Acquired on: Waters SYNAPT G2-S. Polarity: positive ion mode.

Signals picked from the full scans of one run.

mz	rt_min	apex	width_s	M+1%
134.935	3.61	3.3e2	11	-
190.932	3.61	2.7e2	9	-
193.922	3.61	2.4e2	11	-
168.007	3.61	1.2e2	20	-
90.970	3.61	1.0e2	14	-
131.925	3.62	2.3e2	8	-
223.905	3.62	1.3e2	8	-
179.100	3.62	1.3e2	10	-
207.982	3.62	1.2e2	12	-
136.925	3.64	3.6e2	14	-
93.967	3.64	2.1e2	13	-
143.953	3.64	2.1e2	29	-
218.926	3.64	1.7e2	13	-
367.264	3.64	1.2e2	10	-
100.950	3.65	4.3e2	4	-
195.907	3.65	3.4e2	4	-
141.977	3.65	3.4e2	12	-
202.892	3.65	1.2e2	13	-
285.296	3.67	2.1e2	10	-
145.029	3.67	1.2e2	12	-
301.074	3.69	3.5e2	3	-
105.027	3.69	2.7e2	4	-
309.185	3.69	1.1e2	9	-
156.036	3.70	3.9e2	8	-
200.143	3.70	3.4e2	11	-
429.246	3.70	2.0e2	16	-
217.100	3.70	1.1e2	5	-
142.097	3.70	8.8e1	6	-
170.972	3.72	5.1e2	10	-
138.965	3.72	3.0e2	8	-
114.961	3.72	2.2e2	18	-
92.993	3.72	2.1e2	21	-
98.966	3.72	1.5e2	12	-
154.972	3.72	1.3e2	9	-
125.957	3.72	9.2e1	12	-
230.889	3.73	3.0e2	7	-
183.110	3.73	2.8e2	10	-
116.969	3.73	2.5e2	5	-
122.962	3.73	2.0e2	10	-
149.017	3.74	2.7e2	9	-
192.935	3.74	2.4e2	10	-
92.958	3.74	1.2e2	10	-
144.977	3.74	9.7e1	9	-
297.875	3.74	8.9e1	7	-
161.090	3.78	2.6e2	11	-
142.954	3.78	2.2e2	16	-
312.326	3.78	1.8e2	11	-
171.971	3.78	1.3e2	12	-
258.884	3.78	1.3e2	10	-
171.143	3.79	4.6e2	24	-
125.980	3.79	3.9e2	11	-
229.137	3.79	2.6e2	17	-
166.953	3.79	2.5e2	13	-
281.100	3.79	1.7e2	8	-
140.990	3.79	1.6e2	5	-
141.929	3.80	2.3e2	7	-
184.880	3.80	1.9e2	20	-
179.104	3.80	1.6e2	7	-
86.946	3.80	1.4e2	8	-
413.271	3.81	2.9e2	5	-
118.079	3.81	2.8e2	10	-
429.248	3.81	2.4e2	14	-
217.099	3.81	2.2e2	8	-
192.944	3.81	1.6e2	3	-
143.976	3.81	1.1e2	13	-
174.123	3.83	2.2e2	20	-
241.881	3.83	2.0e2	6	-
172.970	3.83	1.8e2	14	-
219.052	3.83	1.7e2	20	-
268.907	3.83	2.0e2	11	-
151.915	3.83	1.8e2	23	-
101.958	3.83	1.4e2	16	-
193.926	3.85	3.5e2	17	-
182.130	3.87	2.9e2	9	-
140.062	3.87	2.8e2	5	-
176.979	3.87	2.6e2	21	-
135.074	3.87	2.5e2	5	-
163.033	3.87	1.7e2	26	-
187.121	3.87	1.5e2	12	-
174.141	3.87	1.1e2	6	-
182.023	3.88	1.2e2	13	-
96.964	3.90	3.4e2	7	-
126.980	3.90	3.2e2	7	-
138.957	3.90	2.7e2	8	-
110.002	3.90	1.2e2	17	-
140.962	3.92	4.5e2	12	-
99.962	3.92	2.8e2	21	-
280.869	3.92	2.6e2	20	-
285.241	3.92	2.6e2	21	-
184.988	3.92	2.3e2	9	-
112.964	3.92	1.7e2	22	-
89.064	3.92	9.1e1	5	-
192.156	3.93	3.6e2	8	-
190.930	3.93	2.3e2	11	-
195.116	3.93	1.8e2	13	-
183.107	3.95	4.3e2	5	-
100.925	3.95	2.4e2	11	-
181.927	3.99	2.0e2	10	-
158.967	3.99	1.6e2	21	-
170.114	3.99	1.5e2	10	-
